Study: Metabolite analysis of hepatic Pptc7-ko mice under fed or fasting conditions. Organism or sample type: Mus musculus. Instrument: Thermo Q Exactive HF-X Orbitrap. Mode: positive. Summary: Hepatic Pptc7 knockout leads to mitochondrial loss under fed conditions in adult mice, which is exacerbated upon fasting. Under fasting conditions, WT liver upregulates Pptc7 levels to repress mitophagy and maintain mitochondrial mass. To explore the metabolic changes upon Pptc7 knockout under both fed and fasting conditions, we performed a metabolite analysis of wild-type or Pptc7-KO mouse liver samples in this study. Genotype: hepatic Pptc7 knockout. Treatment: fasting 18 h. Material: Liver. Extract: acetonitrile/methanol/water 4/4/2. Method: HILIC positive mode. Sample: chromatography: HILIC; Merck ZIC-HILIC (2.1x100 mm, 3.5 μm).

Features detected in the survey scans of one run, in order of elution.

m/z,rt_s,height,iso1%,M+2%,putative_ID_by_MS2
135.0805,32,8.4e7,8,-,C9H11O+
846.4420,32,6.9e7,52,17,
531.2741,32,4.7e7,-,-,
424.3630,32,2.1e7,24,-,
91.0547,32,2.1e7,8,-,
397.2008,32,2.0e7,-,-,C24H29O5+
107.0859,32,1.5e7,12,-,C8H11+
295.1175,32,1.5e7,19,-,
851.3976,32,1.4e7,62,22,
429.3182,32,1.3e7,18,-,
812.4451,32,1.0e7,54,16,
133.0648,32,8.1e6,-,-,
407.3366,32,6.0e6,-,-,
132.0809,32,5.6e6,-,-,
118.0654,32,5.6e6,-,-,
263.1276,32,5.0e6,-,-,
236.1182,32,4.8e6,-,-,
270.2427,32,3.5e6,-,-,
432.2379,32,6.0e8,27,4,
437.1932,32,1.6e8,29,5,
212.0198,32,1.0e8,10,8,
453.1671,32,9.8e7,28,5,
476.2638,32,1.8e7,29,-,
130.0652,32,1.6e7,9,-,
459.2372,32,1.5e7,-,-,
482.4046,32,8.6e6,30,-,
496.4207,32,8.4e6,-,-,
105.0703,32,6.1e6,-,-,
867.3720,32,6.0e6,47,-,
481.2198,32,5.6e6,-,-,
352.3069,32,4.5e6,-,-,
473.2642,32,4.3e6,-,-,
176.1069,32,4.3e6,-,-,
460.2688,32,4.2e6,32,-,
147.0652,32,4.0e6,-,-,
104.0624,32,3.8e6,-,-,
350.3054,32,3.5e6,-,-,
413.1952,32,3.2e6,-,-,
207.1591,33,2.3e8,11,-,C10H22O4 [M+H]+
224.1855,33,6.9e7,11,-,C10H22O4 [M+NH4]+
229.1410,33,4.3e7,10,-,
151.0965,33,2.4e7,-,-,C6H15O4+
468.3894,33,2.4e7,28,-,
387.1799,33,1.8e7,-,-,
245.1149,33,9.3e6,-,-,
133.0860,33,7.3e6,-,-,
130.0864,33,7.1e6,-,-,
89.0602,33,7.0e6,-,-,
473.3444,33,6.8e6,-,-,
404.2066,33,6.6e6,-,-,
145.1223,33,5.0e6,-,-,
548.3009,33,4.5e6,43,-,
387.1930,33,2.0e7,22,-,
138.0914,33,1.3e7,-,-,
526.4314,33,7.9e6,-,-,
446.2528,33,4.0e6,-,-,
251.1852,34,2.7e7,-,-,C12H27O5+
512.4158,34,2.4e7,30,-,
273.1671,34,1.3e7,-,-,
309.2269,34,1.1e7,-,-,C15H33O6+
331.2087,34,7.8e6,-,-,
540.4468,34,6.7e6,-,-,
556.4419,34,1.1e7,32,-,
570.4576,34,5.4e6,-,-,
584.4733,34,3.8e6,-,-,
114.0916,35,2.5e7,-,-,C6H12NO+
506.2749,35,2.1e7,-,-,C27H40NO8+
489.2481,35,1.2e7,-,-,
272.0408,35,4.4e6,-,-,
599.5031,35,3.8e6,37,-,
595.3489,35,3.2e6,-,-,
451.1642,35,3.1e6,-,-,
180.1019,35,3.1e6,-,-,
480.2777,35,2.8e7,28,-,
498.2883,35,1.3e7,23,-,
272.2582,35,9.2e6,14,-,
464.2829,35,9.1e6,28,-,
514.2832,35,7.7e6,28,-,
239.1487,35,6.4e6,11,-,
496.2725,35,6.1e6,27,-,
531.3091,35,6.1e6,27,-,
500.3044,35,3.5e6,-,-,
533.3254,36,1.6e7,26,-,
462.2669,36,1.2e7,27,-,
516.2990,36,8.0e6,-,-,
538.2811,36,5.4e6,30,-,
764.5221,36,3.5e7,48,28,PE 38:6; C43H74NO8P [M+H]+
768.5535,36,1.5e7,47,15,
740.5221,36,1.2e7,45,-,PE 36:4; C41H74NO8P [M+H]+
790.5370,36,1.0e7,44,-,
716.5220,36,9.6e6,44,15,PE 34:2; C39H74NO8P [M+H]+
792.5525,36,8.8e6,51,17,
742.5368,36,6.7e6,45,-,
744.5528,36,4.1e6,44,-,
836.5438,37,4.1e6,56,-,
304.2996,37,3.8e6,25,-,
261.1307,38,6.5e6,13,-,
473.2644,38,4.6e6,37,6,
304.2844,38,3.8e6,21,-,
437.1932,38,3.0e7,25,-,
321.1306,38,6.4e6,15,-,
806.5687,38,6.1e6,61,27,PC 38:6; C46H80NO8P [M+H]+
787.5074,38,3.9e6,77,-,
762.5053,38,3.6e6,53,-,
173.0783,39,6.0e6,7,-,
104.9926,39,7.5e6,3,-,
105.0427,39,6.7e6,5,-,
146.0188,40,3.2e6,-,-,
537.2593,40,1.8e7,34,-,
298.0966,40,9.6e6,11,-,5'-methylthioadenosine; C11H15N5O3S [M+H]+
460.2689,40,4.0e6,32,-,
785.5011,45,1.1e7,-,-,
786.5041,45,8.7e6,-,-,
146.1175,46,3.4e6,9,-,C7H16NO2+
685.4352,49,4.5e6,49,13,
245.1858,50,3.9e6,12,-,C12H25N2O3+
217.1045,51,2.3e7,10,-,
195.1226,51,1.3e7,8,-,
316.2116,51,7.5e6,19,-,C16H30NO5+
261.1306,53,9.5e6,11,-,
239.1487,53,9.2e6,12,-,C10H23O6+
123.0555,54,7.6e8,7,-,
164.0818,54,7.5e6,10,-,C8H10N3O+
124.0525,54,5.6e6,7,-,
860.5737,57,2.4e7,64,19,
612.3317,58,1.4e7,42,12,
132.0808,58,1.3e7,11,-,
106.0654,58,1.0e7,8,-,
79.0218,58,5.2e6,-,-,
198.1277,58,1.1e9,15,1,C14H16N+
91.0547,58,7.7e7,7,-,
573.3796,58,2.6e7,38,8,
181.1010,58,1.4e7,15,-,C14H13+
321.1305,58,1.2e7,16,-,
153.0658,65,1.4e7,7,-,
298.0967,65,2.5e7,12,1,5'-methylthioadenosine; C11H15N5O3S [M+H]+
104.9927,65,4.0e6,-,-,
156.1383,67,6.5e6,10,-,
104.9927,69,4.3e6,-,-,
124.0871,69,3.3e6,8,-,C6H10N3+
203.0889,70,6.5e6,7,-,
222.1157,70,4.9e6,9,5,C9H20NO3S+
250.0934,71,5.1e7,11,1,
912.5394,71,3.9e6,-,-,
316.3209,86,1.4e7,20,2,C19H42NO2+
111.0556,88,4.3e6,-,-,C5H7N2O+
288.2895,90,3.6e7,18,2,
288.2533,96,3.7e6,17,-,Lauryl diethanolamide; C16H33NO3 [M+H]+
464.2829,98,3.1e6,-,-,
182.0845,107,4.1e6,7,5,C6H16NO3S+
124.0871,110,3.2e6,-,-,C6H10N3+
174.1488,116,8.6e6,11,-,
192.1595,116,2.9e8,10,1,Triisopropanolamine; C9H21NO3 [M+H]+
134.0812,116,1.6e7,6,-,C5H12NO3+
136.0618,124,5.2e7,6,-,C5H6N5+
798.5076,125,5.4e6,54,17,
243.1829,127,8.7e6,30,-,
330.3363,137,3.2e6,-,-,C20H44NO2+
102.0666,140,8.3e6,-,-,
685.4353,141,4.5e6,-,-,
316.3208,141,4.4e6,21,-,C19H42NO2+
302.3051,144,1.0e7,20,2,C18H40NO2+
930.5499,151,8.4e6,56,19,
268.1040,152,2.7e8,11,1,C10H14N5O4+
274.2737,154,6.6e7,18,2,
318.3001,161,6.0e6,19,2,
246.2427,170,1.4e7,15,1,C14H32NO2+
330.3363,174,3.5e6,22,3,C20H44NO2+
316.3207,178,6.0e6,20,-,C19H42NO2+
302.3050,181,1.6e7,20,2,
212.1181,189,2.2e7,14,1,
288.2894,189,1.9e7,18,2,
137.0459,192,1.8e8,6,-,
192.1594,192,4.6e7,10,-,Triisopropanolamine; C9H21NO3 [M+H]+
159.0277,192,2.8e7,6,-,
175.0016,192,4.9e6,-,-,
274.2739,193,1.4e8,17,2,
318.3000,201,1.0e7,19,2,
246.2427,206,4.7e7,16,1,C14H32NO2+
776.5121,213,5.6e6,-,-,
114.0665,214,5.8e7,5,-,
130.1591,224,3.3e6,10,-,
218.2113,228,2.0e7,13,1,
212.1182,238,4.5e8,14,1,
874.5641,238,1.3e7,63,20,
213.1156,238,5.1e6,16,-,
480.2777,238,3.6e6,-,-,
104.9926,242,3.2e6,-,-,
230.2478,254,3.5e6,15,-,
130.1592,280,8.1e7,9,-,
329.2795,305,3.4e6,20,3,
230.2477,322,1.3e7,16,1,
218.2113,349,6.3e6,12,-,C12H28NO2+
112.0508,352,6.1e6,5,-,C4H6N3O+
124.0871,357,4.0e6,-,-,C6H10N3+
289.2483,363,6.2e6,-,-,C15H33N2O3+
663.4535,377,2.6e7,47,-,
202.1800,393,3.2e7,12,-,
104.9927,393,4.2e6,-,-,
790.5371,395,1.4e7,46,-,
792.5526,395,1.3e7,47,15,C45H79NO8P+
767.5400,396,5.1e6,-,-,
318.3000,397,1.1e7,21,2,
104.9927,398,4.3e6,-,-,
218.1386,399,4.9e6,-,-,C10H20NO4+
768.5532,400,2.7e7,49,13,
764.5221,400,5.8e7,48,25,PE 38:6; C43H74NO8P [M+H]+
786.5040,400,7.2e6,51,-,
762.5052,401,4.7e6,-,-,C41H74NNaO8P+
740.5221,406,2.3e7,45,-,PE 36:4; C41H74NO8P [M+H]+
742.5375,410,1.6e7,42,-,PE 36:3; C41H76NO8P [M+H]+
290.2687,410,3.3e6,17,-,C16H36NO3+
744.5530,411,1.3e7,46,12,
304.2996,412,3.6e6,23,4,C21H38N+
714.5063,413,3.1e6,48,-,PE 34:3; C39H72NO8P [M+H]+
104.9926,414,5.6e6,-,-,
716.5222,414,3.0e7,42,14,PE 34:2; C39H74NO8P [M+H]+
738.5051,414,6.0e6,43,-,C39H74NO8P [M+Na]+
138.1277,415,5.9e6,-,-,C9H16N+
302.1959,419,3.5e6,-,-,
285.2170,419,3.5e6,-,-,
291.0696,420,9.7e6,11,2,
343.2951,420,3.8e6,19,-,
137.0457,421,3.6e7,6,-,
269.0877,421,1.0e7,11,-,
909.5449,421,3.3e6,62,20,
627.5340,422,2.0e7,44,11,
887.5633,422,4.5e6,51,15,
856.5807,422,3.7e6,53,-,
904.5892,422,3.6e6,45,13,
810.5993,426,7.6e7,50,18,PC 38:4; C46H84NO8P [M+H]+
834.5993,426,5.5e7,55,20,PC 40:6; C48H84NO8P [M+H]+
832.5837,426,3.5e7,52,-,C46H84NNaO8P+
804.5514,426,2.2e7,53,-,
830.5662,426,1.0e7,53,-,
796.5825,426,3.3e6,49,24,
806.5685,426,3.2e8,51,26,C46H81NO8P+
782.5684,426,2.6e8,49,-,
828.5504,426,1.9e7,47,-,
820.5833,426,3.3e6,54,25,C47H83NO8P+
184.0732,426,3.3e6,-,-,C5H15NO4P+
778.5360,428,5.5e6,49,-,C42H78NO8P [M+Na]+
784.5823,429,1.2e8,45,-,
754.5378,429,4.0e6,45,-,
786.5992,429,1.3e8,47,15,PC 36:2; C44H84NO8P [M+H]+
756.5533,429,6.6e7,47,-,
772.5831,429,7.3e6,50,18,C43H82NO8P [M+H]+
770.5689,429,3.1e6,42,-,C43H80NO8P [M+H]+
758.5689,430,7.1e8,46,27,C42H81NO8P+
744.5538,431,4.8e6,48,-,C41H78NO8P [M+H]+
780.5511,432,5.6e7,48,-,C42H80NO8P [M+Na]+
732.5532,432,2.7e7,46,-,
734.5682,432,1.7e7,40,9,
730.5377,432,9.2e6,45,-,C40H77NO8P+
796.5241,432,6.1e6,46,23,C42H80KNO8P+
291.0696,434,7.5e6,10,-,
190.1259,434,1.1e7,9,5,
245.1858,436,3.7e6,-,-,C12H25N2O3+
663.4533,436,7.6e6,44,-,
247.1664,436,5.7e6,14,-,
102.0917,436,3.2e6,7,-,
448.3414,437,6.5e6,30,-,C25H47NNaO4+
118.1228,437,7.7e6,7,-,C6H16NO+
750.5218,438,4.3e6,48,-,
150.1124,438,3.8e6,-,-,
426.3574,439,7.7e7,29,2,C25H48NO4+
428.3736,439,3.2e6,33,7,
424.3418,439,3.9e7,28,-,C25H46NO4+
86.0969,439,5.4e6,-,-,
116.1072,439,3.5e6,-,-,C6H14NO+
854.5667,440,5.3e6,59,-,C48H82NO8P [M+Na]+
834.5994,441,6.1e7,52,17,PC 40:6; C48H84NO8P [M+H]+
832.5840,441,4.5e7,51,-,C46H84NNaO8P+
856.5815,441,8.2e6,46,20,
830.5655,442,1.4e7,47,-,
810.5995,442,8.9e7,50,14,PC 38:4; C46H84NO8P [M+H]+
828.5506,442,3.1e7,51,-,
844.5248,442,4.4e6,54,22,
820.5833,442,4.1e6,52,20,C47H83NO8P+
806.5687,443,4.0e8,51,23,C46H81NO8P+
796.5828,443,3.4e6,55,-,
782.5688,443,3.4e8,48,-,
804.5516,443,3.1e7,54,-,
820.5234,443,3.5e6,53,-,C42H81KNNaO8P+
786.5994,445,1.3e8,46,15,PC 36:2; C44H84NO8P [M+H]+
778.5362,445,5.0e6,55,-,C42H78NO8P [M+Na]+
754.5375,445,3.5e6,57,-,
756.5536,446,7.4e7,48,-,
772.5837,446,7.8e6,43,18,C43H83NO8P+
770.5682,446,3.5e6,39,-,C43H81NO8P+
758.5692,446,7.6e8,46,26,C42H81NO8P+
780.5514,446,5.5e7,48,-,C42H80NO8P [M+Na]+
732.5535,447,2.6e7,42,-,
730.5379,447,1.1e7,41,-,
796.5243,447,7.3e6,45,23,
744.5541,447,6.1e6,48,-,C41H78NO8P [M+H]+
734.5683,448,1.3e7,44,11,
88.0762,449,2.6e7,5,-,
836.5434,449,3.4e6,52,20,
400.3419,449,4.9e7,26,4,C23H46NO4+
398.3263,449,1.9e7,27,-,CAR 16:1; C23H43NO4 [M+H]+
199.9990,450,1.2e7,8,1,
199.0012,450,6.4e6,-,-,
422.3247,450,5.1e6,26,-,C23H45NNaO4+
181.0284,451,2.1e7,-,-,
222.0049,451,5.1e6,7,-,
245.1859,452,4.3e6,14,-,
396.3108,452,3.4e6,23,-,C23H42NO4+
370.2950,452,7.1e6,25,-,CAR 14:1; C21H39NO4 [M+H]+
222.0549,452,4.6e6,-,-,
372.3107,455,1.8e7,23,3,
721.5068,456,9.0e6,49,-,
344.2794,459,4.5e6,21,-,
509.4314,461,2.6e7,33,6,
663.4536,461,5.3e6,47,13,
255.2192,461,2.1e7,33,-,
275.0476,461,4.1e6,9,-,
545.4080,461,3.9e6,37,28,
164.9925,461,3.3e6,5,6,
149.0186,462,3.0e7,4,-,
231.0216,462,3.4e6,-,-,
190.0450,462,3.4e6,7,-,
158.1540,463,1.5e7,10,-,
426.3576,465,1.4e8,27,2,C25H48NO4+
448.3405,465,1.4e7,28,-,C27H46NO4+
428.3732,465,6.8e6,31,5,
424.3420,466,1.1e8,27,-,C25H46NO4+
176.1281,466,3.9e7,8,1,C8H18NO3+
446.3241,466,1.1e7,26,-,
400.3421,467,2.3e8,25,4,C23H46NO4+
422.3248,467,2.4e7,26,-,C23H45NNaO4+
420.3085,467,6.5e6,25,-,C23H43NNaO4+
813.6841,467,4.0e6,51,21,
398.3266,468,8.3e7,25,-,C23H44NO4 [M]+
396.3109,468,2.1e7,26,-,C23H42NO4+
386.3263,469,6.7e6,25,-,CAR 15:0; C22H43NO4 [M+H]+
382.2949,469,4.2e6,22,-,CAR 15:2; C22H39NO4 [M+H]+
370.2951,470,3.9e7,24,-,
135.0029,470,1.3e7,3,-,
372.3108,470,1.2e8,23,3,
164.0562,470,1.1e7,7,15,
394.2938,470,7.7e6,21,-,C23H40NO4+
482.3241,470,3.2e6,25,6,
368.2795,471,1.3e7,23,-,CAR 14:2; C21H37NO4 [M+H]+
172.1695,471,4.4e6,11,-,
544.3392,471,4.0e6,30,-,
524.3713,473,1.2e7,31,5,LPC 18:0; C26H54NO7P [M+H]+
703.5748,473,1.1e7,41,10,
522.3560,473,6.1e6,29,-,
546.3533,473,3.5e6,30,5,
118.1229,473,7.8e6,7,-,C6H16NO+
454.2927,473,6.0e6,24,3,LPE 16:0; C21H44NO7P [M+H]+
520.3402,474,1.5e7,29,-,LPC 18:2; C26H50NO7P [M+H]+
542.3218,474,4.5e6,31,-,
496.3397,474,5.3e7,27,5,LPC 16:0; C24H50NO7P [M+H]+
344.2794,474,2.6e7,21,3,
518.3219,474,1.6e7,26,-,LPC 16:0; C24H50NO7P [M+Na]+
205.1547,474,1.3e7,9,1,
342.2638,474,7.7e6,20,-,CAR 12:1; C19H35NO4 [M+H]+
150.0947,477,2.7e7,7,5,C6H16NOS+
268.9983,477,4.0e6,7,-,
186.9954,478,7.1e6,4,-,
104.9927,478,1.2e7,3,-,
146.0189,478,5.2e6,5,-,
316.2481,480,2.8e7,18,2,CAR 10:0; C17H33NO4 [M+H]+
522.3560,480,4.0e6,30,-,
314.2324,480,1.0e7,19,-,CAR 10:1; C17H32NO4 [M]+
116.1073,480,3.8e6,7,-,C6H14NO+
520.3401,481,1.4e7,31,-,LPC 18:2; C26H50NO7P [M+H]+
470.3842,481,5.5e6,27,-,CAR 20:1;O; C27H51NO5 [M+H]+
358.2586,481,4.6e6,20,-,
372.3108,481,4.0e6,-,-,
384.2743,481,3.2e6,22,-,
360.2743,481,3.6e6,29,6,
468.3687,481,3.2e6,26,-,CAR 20:2;O; C27H49NO5 [M+H]+
442.3527,483,2.6e7,28,-,CAR 18:1;O; C25H47NO5 [M+H]+
400.3421,483,7.2e6,-,-,C23H46NO4+
568.3399,483,5.4e6,30,8,LPC 22:6; C30H50NO7P [M+H]+
444.3693,483,4.5e6,28,5,
544.3397,484,6.3e6,33,-,LPC 20:4; C28H50NO7P [M+H]+
144.9822,484,3.9e6,5,45,
440.3370,485,1.5e7,26,-,CAR 18:2;O; C25H45NO5 [M+H]+
524.3713,485,2.6e7,29,5,LPC 18:0; C26H54NO7P [M+H]+
522.3559,486,1.6e7,28,-,LPC 18:1; C26H52NO7P [M+H]+
142.1227,486,4.3e6,8,-,C8H16NO+
416.3369,487,7.9e7,25,4,CAR 16:0;O; C23H45NO5 [M+H]+
288.2168,487,7.4e7,16,2,
414.3214,487,5.9e7,26,-,CAR 16:1;O; C23H43NO5 [M+H]+
426.3577,487,4.5e6,-,-,C25H48NO4+
424.3420,487,3.9e6,-,-,C25H46NO4+
520.3401,487,5.8e7,29,-,LPC 18:2; C26H50NO7P [M+H]+
412.3056,487,4.4e7,24,-,CAR 16:2;O; C23H41NO5 [M+H]+
386.2899,487,3.8e7,23,-,
134.1176,487,1.9e7,7,-,C6H16NO2+
542.3217,487,1.2e7,28,-,
496.3397,488,1.9e8,27,5,LPC 16:0; C24H50NO7P [M+H]+
518.3218,488,5.8e7,27,-,LPC 16:0; C24H50NO7P [M+Na]+
384.2743,488,8.5e6,22,-,
104.1074,488,6.6e6,7,-,C5H14NO [M]+
534.2955,488,3.4e6,27,-,
